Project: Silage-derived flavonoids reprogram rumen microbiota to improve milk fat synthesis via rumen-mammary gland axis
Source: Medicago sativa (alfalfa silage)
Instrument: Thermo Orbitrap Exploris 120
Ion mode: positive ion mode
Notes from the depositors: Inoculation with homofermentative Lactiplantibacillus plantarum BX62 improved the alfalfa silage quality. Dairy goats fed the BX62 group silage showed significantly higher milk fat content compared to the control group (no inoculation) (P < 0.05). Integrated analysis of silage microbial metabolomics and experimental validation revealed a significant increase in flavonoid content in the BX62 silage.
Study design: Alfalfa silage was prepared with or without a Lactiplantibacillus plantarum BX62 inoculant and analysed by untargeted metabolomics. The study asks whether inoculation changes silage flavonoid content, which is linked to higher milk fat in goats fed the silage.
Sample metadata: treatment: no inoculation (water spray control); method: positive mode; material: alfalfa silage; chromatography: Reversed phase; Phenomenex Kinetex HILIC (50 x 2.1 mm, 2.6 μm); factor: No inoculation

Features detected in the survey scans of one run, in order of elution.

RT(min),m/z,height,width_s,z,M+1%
3.81,411.2148,1.6e6,9,-,-
3.82,849.4237,4.2e6,4,1,51
3.82,455.3521,3.3e6,8,1,33
3.82,425.2875,2.8e6,8,-,-
3.82,489.3573,2.3e6,4,1,36
3.82,229.1796,2.3e6,3,-,-
3.82,619.4197,1.3e6,4,-,-
3.82,424.2846,1.2e6,3,-,-
3.82,325.2002,7.3e6,7,1,18
3.82,365.1722,4.1e6,8,-,-
3.82,631.3827,1.2e6,6,1,55
3.83,344.2430,6.9e6,7,1,21
3.83,239.1251,4.9e6,3,-,-
3.83,199.1326,2.4e6,3,-,-
3.83,217.1432,2.3e6,3,-,-
3.83,649.3939,2.1e6,5,-,-
3.83,416.2457,2.0e6,10,-,-
3.83,263.2003,1.7e6,11,-,-
3.83,288.2895,1.7e6,4,-,-
3.83,667.4045,1.6e6,3,-,-
3.84,213.1483,7.5e6,3,1,12
3.84,681.4545,7.4e6,4,1,39
3.84,314.2687,5.1e6,7,1,24
3.84,249.1846,2.8e6,4,-,-
3.84,689.3873,1.8e6,4,1,41
3.84,177.1271,1.7e6,6,-,-
3.84,347.1487,1.6e6,3,-,-
3.84,663.3733,1.2e6,4,1,46
3.84,813.4624,6.3e6,4,1,45
3.84,255.1952,2.6e6,4,-,-
3.84,396.2013,1.7e6,3,-,-
3.84,469.3315,1.5e6,4,-,-
3.84,289.1408,1.4e6,3,-,-
3.84,681.3850,1.3e6,3,-,-
3.84,302.1360,1.3e6,3,-,-
3.85,280.1540,6.1e6,3,1,16
3.85,683.4698,5.3e6,3,1,35
3.85,376.2325,2.8e6,7,-,-
3.85,381.1885,2.2e6,8,-,-
3.85,703.3663,2.1e6,4,1,40
3.85,835.4448,1.8e6,4,1,46
3.85,401.1569,1.5e6,3,-,-
3.86,397.2562,7.2e6,5,1,20
3.86,325.1775,3.6e6,3,-,-
3.86,339.2527,3.0e6,5,1,25
3.86,330.2635,2.5e6,4,-,-
3.86,345.2998,2.1e6,4,-,-
3.86,775.3871,2.0e6,5,1,50
3.86,279.2679,1.5e6,4,-,-
3.86,770.4320,1.3e6,5,1,49
3.86,443.3891,1.2e6,4,-,-
3.86,286.3102,7.2e6,4,1,19
3.86,653.4257,4.0e6,3,1,45
3.86,635.4151,2.9e6,4,1,39
3.86,223.1690,2.6e6,5,-,-
3.86,275.1621,1.9e6,3,-,-
3.86,155.1064,1.7e6,5,-,-
3.86,173.1169,1.7e6,4,-,-
3.86,193.1584,1.6e6,4,-,-
3.86,591.3425,1.6e6,3,1,47
3.86,233.1897,1.5e6,4,-,-
3.86,316.2268,1.2e6,2,-,-
3.87,291.2678,1.0e7,6,1,22
3.87,228.1956,8.3e6,3,1,13
3.87,444.2602,8.3e6,4,1,26
3.87,235.2053,7.8e6,3,1,16
3.87,289.2371,7.2e6,3,1,17
3.87,693.4184,6.4e6,4,1,46
3.87,441.3726,5.9e6,4,1,38
3.87,329.2321,5.8e6,11,1,22
3.87,347.3155,4.1e6,3,1,23
3.87,250.1775,4.1e6,3,-,-
3.87,217.1948,3.1e6,3,-,-
3.87,369.3143,2.4e6,3,1,36
3.87,329.3050,2.1e6,3,-,-
3.87,474.2852,1.4e6,6,-,-
3.87,459.3832,1.2e6,4,-,-
3.87,378.2613,1.0e7,3,1,22
3.87,361.2344,3.6e6,12,1,20
3.87,442.3163,3.3e6,5,1,29
3.87,376.2461,2.5e6,6,-,-
3.87,375.2739,2.4e6,5,-,-
3.87,345.1672,1.9e6,7,-,-
3.87,305.1736,1.9e6,10,-,-
3.87,385.2713,1.7e6,3,-,-
3.87,571.0870,1.6e6,3,-,-
3.87,204.1380,1.3e6,3,-,-
3.88,372.2743,6.1e6,2,1,23
3.88,310.2086,6.0e6,7,-,-
3.88,552.3319,5.3e6,3,1,34
3.88,103.0864,3.6e6,4,-,-
3.88,374.2900,3.2e6,5,1,22
3.88,518.3480,3.2e6,3,1,30
3.88,76.0392,2.7e6,1,-,-
3.88,493.3887,1.5e6,3,1,38
3.88,370.2583,1.5e6,8,-,-
3.88,479.0975,1.2e6,4,-,-
3.88,217.1585,9.1e6,3,1,14
3.88,253.1796,8.3e6,3,1,22
3.88,811.4471,3.2e6,4,1,56
3.88,207.1741,1.9e6,3,-,-
3.88,825.4265,1.3e6,4,1,53
3.89,388.2692,3.6e6,4,-,-
3.89,189.1637,2.6e6,3,-,-
3.89,409.1990,1.6e6,4,-,-
3.89,533.3811,1.3e6,12,-,-
3.89,239.1791,1.2e6,8,-,-
3.90,446.2759,8.2e6,4,1,27
3.90,277.1408,5.8e6,2,1,15
3.90,255.1589,3.8e6,3,1,16
3.90,314.1384,3.0e6,3,1,21
3.90,304.2996,2.5e6,4,1,22
3.90,425.2513,1.7e6,4,-,-
3.90,1045.5209,1.6e6,4,1,65
3.90,223.1325,1.5e6,4,-,-
3.91,434.3838,5.2e6,3,1,29
3.91,325.2736,2.7e6,4,1,22
3.91,225.1482,2.2e6,3,-,-
3.91,478.3369,1.9e6,4,1,32
3.91,74.0600,1.8e6,4,-,-
3.91,230.1749,1.2e6,3,-,-
3.92,85.0758,8.6e6,2,-,-
3.92,207.1377,5.0e6,3,1,14
3.92,263.1252,2.1e6,3,-,-
3.92,121.1010,1.2e6,7,-,-
3.92,309.2787,6.5e6,7,1,26
3.92,959.5198,5.9e6,4,1,51
3.92,659.4127,4.4e6,4,1,37
3.92,273.2574,4.3e6,3,1,15
3.92,464.2989,3.6e6,8,-,-
3.92,366.2695,2.5e6,4,-,-
3.92,657.3974,1.8e6,3,1,32
3.92,457.3319,1.7e6,5,-,-
3.92,324.2157,1.5e6,12,-,-
3.92,633.3982,1.5e6,6,1,40
3.92,615.3871,1.3e6,4,-,-
3.93,273.1847,9.4e6,6,1,19
3.93,307.2629,8.1e6,4,1,20
3.93,289.2523,5.2e6,4,1,19
3.93,327.2893,2.6e6,4,1,22
3.93,345.1456,2.3e6,3,-,-
3.93,383.2559,2.2e6,4,-,-
3.93,233.1534,2.2e6,5,-,-
3.93,326.2322,2.1e6,3,-,-
3.93,981.5029,2.1e6,5,1,51
3.93,503.3364,1.7e6,5,1,44
3.93,381.2400,1.5e6,4,-,-
3.93,406.2945,1.5e6,4,-,-
3.93,271.2418,1.2e6,4,-,-
3.93,347.1619,4.8e6,5,1,19
3.93,271.1689,2.5e6,3,-,-
3.93,899.4634,2.1e6,5,1,63
3.93,673.3921,1.8e6,3,1,42
3.93,431.2646,1.6e6,4,-,-
3.93,922.4818,1.5e6,4,1,89
3.93,651.4099,1.5e6,5,1,35
3.93,350.2318,1.2e6,2,-,-
3.94,286.2739,3.9e6,3,1,27
3.94,661.4280,2.4e6,3,1,40
3.94,448.3263,2.1e6,4,-,-
3.94,268.2636,1.9e6,3,-,-
3.94,974.4958,1.5e6,4,1,52
3.95,304.2843,8.6e6,3,1,18
3.95,418.3165,1.3e6,7,-,-
3.95,658.5612,5.5e6,3,1,46
3.95,757.5937,3.1e6,3,1,49
3.95,936.4935,2.6e6,3,1,54
3.95,318.2051,2.3e6,3,-,-
3.95,716.5312,2.2e6,3,1,41
3.95,248.1647,1.2e6,3,-,-
3.96,642.4934,5.7e6,4,1,33
3.96,658.4888,2.7e6,3,1,37
3.96,285.0749,1.9e6,4,-,-
3.96,684.5048,1.3e6,4,-,-
3.97,648.5405,8.7e6,3,1,44
3.97,644.5093,6.5e6,4,1,40
3.97,688.5352,6.4e6,4,1,35
3.97,333.2630,4.9e6,5,1,20
3.97,640.4781,4.8e6,4,1,49
3.97,662.5916,3.9e6,4,1,52
3.97,656.5462,3.2e6,4,1,44
3.97,670.5243,3.0e6,10,1,36
3.97,261.1455,2.0e6,3,-,-
3.97,255.0646,2.0e6,3,-,-
3.97,791.5780,1.9e6,3,-,-
3.97,638.5352,1.7e6,4,-,-
3.97,674.5547,1.6e6,4,1,36
3.97,691.4024,1.5e6,4,1,54
3.97,837.4597,1.5e6,3,-,-
3.97,686.5196,8.0e6,4,1,41
3.97,691.5355,5.6e6,3,1,41
3.97,376.2594,4.1e6,3,1,23
3.97,393.2858,3.8e6,3,1,20
3.97,295.1303,3.3e6,3,-,-
3.97,203.1791,2.5e6,6,-,-
3.97,283.0968,2.3e6,3,-,-
3.97,274.2006,2.0e6,3,-,-
3.97,598.3743,1.7e6,2,-,-
3.97,656.5093,1.6e6,5,-,-
3.98,363.2503,5.9e6,5,1,23
3.98,428.2655,5.6e6,3,1,28
3.98,229.1433,3.6e6,3,-,-
3.98,398.2410,3.4e6,3,1,21
3.98,271.1901,2.7e6,3,-,-
3.98,338.2674,2.4e6,7,-,-
3.98,804.4527,1.2e6,5,-,-
3.98,277.1794,9.7e6,3,1,19
3.98,307.2268,7.8e6,4,1,19
3.98,295.1903,6.0e6,3,1,20
3.98,249.1846,2.6e6,3,-,-
3.98,351.1559,2.5e6,3,1,26
3.98,193.1221,2.2e6,3,-,-
3.98,958.5087,1.9e6,9,-,-
3.98,487.3413,1.9e6,3,-,-
3.98,227.1639,1.7e6,3,-,-
3.98,790.4365,1.5e6,4,-,-
3.98,187.1328,1.3e6,3,-,-
3.99,360.2744,9.0e6,4,1,21
3.99,672.5395,6.1e6,4,1,42
3.99,321.1668,2.1e6,4,-,-
3.99,835.4441,1.6e6,5,1,46
3.99,261.1838,1.5e6,7,-,-
4.00,257.1895,8.8e6,3,1,19
4.00,607.4205,3.3e6,3,1,50
4.00,589.4101,2.7e6,3,1,41
4.00,316.2455,1.7e6,3,-,-
4.00,671.5590,1.3e6,6,-,-
4.00,559.3620,1.2e6,6,-,-
4.00,813.4622,4.2e6,4,1,51
4.00,421.3460,4.2e6,3,1,32
4.00,645.3755,3.2e6,3,1,40
4.00,381.2039,3.1e6,4,-,-
4.00,308.1934,2.8e6,3,-,-
4.00,193.1585,1.4e6,4,-,-
4.00,475.3778,1.3e6,5,-,-
4.01,629.5175,4.2e6,6,-,-
4.01,665.3892,2.5e6,4,1,43
4.01,259.2052,1.8e6,6,-,-
4.01,570.2903,1.2e6,2,-,-
4.02,83.0854,4.4e6,49,-,-
4.02,687.3714,3.8e6,4,1,41
4.02,347.1618,3.6e6,3,1,26
4.02,253.1410,3.5e6,3,-,-
4.02,639.3869,2.2e6,3,1,38
4.02,231.1590,1.7e6,3,-,-
4.02,307.1511,1.3e6,3,-,-
4.03,380.2771,3.4e6,3,1,18
4.03,351.1939,3.1e6,5,1,22
4.03,342.2272,2.7e6,4,-,-
4.03,630.5267,1.9e6,6,1,44
4.03,682.4158,1.3e6,4,-,-
4.03,606.4726,1.2e6,2,-,-
4.03,358.2950,7.1e6,4,1,24
4.03,183.1377,2.5e6,3,-,-
4.03,299.1638,1.7e6,3,-,-
4.03,350.2309,1.3e6,4,-,-
4.04,424.3055,2.6e6,6,1,32
4.04,448.2912,2.2e6,4,-,-
4.04,284.2950,1.4e6,6,-,-
4.05,490.3321,3.0e6,3,1,44
4.05,811.4470,2.7e6,5,1,46
4.05,327.2530,2.4e6,5,-,-
4.05,259.1665,1.4e6,3,-,-
4.06,283.0599,5.8e6,3,1,15
4.06,321.2039,3.1e6,5,1,24
4.06,345.2631,2.8e6,5,-,-
4.07,673.3921,3.1e6,4,1,43
4.07,361.1985,2.4e6,5,-,-
4.07,633.3981,2.3e6,5,1,49
4.07,583.2551,2.1e6,4,1,34
4.07,339.2162,1.6e6,5,-,-
4.07,285.2062,1.2e6,4,-,-
4.07,464.2982,4.5e6,6,1,24
4.07,363.2144,3.3e6,12,-,-
4.07,400.3421,2.2e6,4,1,26
4.07,265.1407,2.0e6,4,-,-
4.07,651.4097,1.9e6,5,1,44
4.07,366.2627,1.4e6,3,-,-
4.07,362.3051,1.3e6,4,-,-
4.07,615.3872,1.2e6,4,-,-
4.08,409.2926,1.8e6,6,-,-
4.08,288.2897,1.3e6,6,-,-
4.08,364.2253,3.5e6,4,-,-
4.08,369.1800,2.8e6,5,1,20
4.08,358.2576,1.3e6,6,-,-
4.09,603.4255,6.1e6,3,1,36
4.09,314.3417,5.0e6,4,1,22
4.09,282.2789,4.7e6,7,1,22
4.09,458.3704,3.1e6,3,-,-
4.09,362.2315,2.0e6,3,-,-
4.09,610.5041,2.0e6,8,1,40
4.09,411.3081,1.6e6,3,-,-
4.09,376.2137,1.5e6,4,-,-
4.10,309.2422,3.9e6,6,-,-
4.10,323.1841,2.2e6,10,-,-
4.10,645.3633,1.4e6,6,1,39
4.10,390.2855,1.3e6,5,-,-
4.10,971.4841,4.8e6,4,1,56
4.10,103.0864,4.4e6,3,-,-
4.10,362.2899,3.1e6,3,1,21
4.10,469.3314,2.4e6,7,-,-
4.10,993.4658,2.1e6,4,1,50
4.10,227.1639,2.0e6,5,-,-
4.10,391.2085,1.6e6,14,-,-
4.10,436.3184,1.3e6,3,-,-
4.10,383.2192,1.2e6,6,-,-
4.11,221.1534,3.9e6,8,-,-
4.11,380.2766,3.6e6,3,1,20
4.11,294.2790,1.6e6,4,-,-
4.11,817.3971,1.4e6,4,1,40
4.11,211.1690,1.2e6,4,-,-
4.12,301.2370,4.2e6,3,1,20
4.12,312.2896,4.2e6,4,1,21
4.12,656.5455,2.8e6,4,1,44
4.12,663.3734,1.3e6,6,1,44
4.12,315.2529,6.9e6,6,-,-
4.12,410.2511,6.3e6,3,1,25
4.12,674.5560,5.6e6,3,1,44
4.12,388.2693,5.5e6,4,1,23
4.12,249.1095,3.8e6,3,-,-
4.12,280.2350,3.2e6,4,-,-
4.12,453.3361,3.1e6,3,1,32
4.12,253.1409,2.4e6,3,-,-
4.12,470.3403,2.2e6,4,-,-
4.12,231.1589,1.4e6,3,-,-
4.12,671.3767,1.4e6,4,-,-
4.12,353.2093,1.4e6,4,-,-
4.12,1045.5201,1.3e6,7,1,57
4.12,261.2209,1.3e6,11,-,-
4.12,398.3622,1.2e6,5,-,-
4.13,323.2206,7.3e6,3,1,13
4.13,325.2365,3.8e6,7,-,-
4.13,336.2524,3.1e6,3,1,21
4.13,191.1428,3.0e6,3,-,-
4.13,201.1483,2.6e6,4,-,-
4.13,594.4000,2.5e6,4,1,38
4.13,233.1534,2.0e6,7,-,-
4.13,498.2829,1.8e6,5,-,-
4.13,358.2350,1.8e6,3,-,-
4.13,489.3574,1.4e6,3,-,-
4.13,395.2192,9.8e6,4,1,24
4.13,241.1796,9.3e6,4,1,15
4.13,85.0839,8.3e6,58,-,-
4.13,672.5407,5.6e6,4,1,39
4.13,455.3520,4.2e6,9,1,34
4.13,599.3556,3.6e6,4,1,34
4.13,425.3777,3.6e6,4,1,38
4.13,285.2422,3.1e6,3,1,19
4.13,267.1952,3.0e6,3,-,-
4.13,289.2158,2.4e6,9,-,-
4.13,329.1723,2.4e6,3,-,-
4.13,354.3363,2.3e6,6,1,27
4.13,732.5040,2.1e6,3,1,42
4.13,388.3052,1.7e6,5,-,-
4.13,303.2528,1.3e6,3,-,-
4.13,437.3414,1.3e6,11,-,-
4.14,677.4234,9.4e6,4,1,38
4.14,619.4204,8.1e6,4,1,42
4.14,432.2380,7.2e6,3,1,26
4.14,437.1932,5.1e6,3,1,29
4.14,672.4679,4.7e6,4,1,41
4.14,360.2510,2.9e6,6,1,26
4.14,730.4886,2.3e6,3,1,44
4.14,453.1673,2.2e6,3,-,-
4.14,443.3887,2.1e6,4,1,33
4.14,386.2538,1.2e6,7,-,-
4.15,320.2581,7.8e6,5,1,22
4.15,847.4081,4.2e6,4,1,44
4.15,330.3004,2.1e6,5,-,-
4.15,317.2689,2.1e6,3,-,-
4.15,689.4599,1.6e6,4,1,42
4.15,446.3111,1.6e6,6,1,34
4.15,281.2109,8.5e6,4,1,18
4.15,400.3053,5.5e6,4,1,22
4.15,103.0864,5.1e6,4,-,-
4.15,517.3862,4.9e6,3,1,36
4.15,279.1951,3.4e6,3,1,18
4.15,297.2057,3.0e6,3,-,-
4.15,281.2474,2.5e6,3,-,-
4.15,263.2368,2.5e6,3,-,-
4.15,87.0915,1.7e6,3,-,-
4.15,458.2544,1.4e6,3,-,-
4.15,313.1072,1.3e6,3,-,-
4.16,319.1877,4.8e6,3,1,20
4.16,851.4394,1.3e6,6,-,-
4.17,331.2479,3.2e6,4,1,18
4.17,346.2580,2.6e6,9,-,-
4.17,462.4149,2.4e6,3,-,-
4.17,353.2678,1.3e6,6,-,-
4.17,305.2109,1.0e7,5,1,17
4.17,345.2035,6.1e6,5,1,18
4.17,76.0392,2.7e6,3,-,-
4.17,74.0600,1.9e6,9,-,-
4.17,99.0551,1.9e6,3,-,-
4.17,103.0945,1.5e6,3,-,-
4.18,354.2634,9.3e6,3,1,22
4.18,356.2793,4.4e6,5,1,28
4.18,321.2056,3.3e6,3,1,20
4.18,172.1693,3.2e6,3,-,-
4.18,199.1480,2.7e6,4,-,-
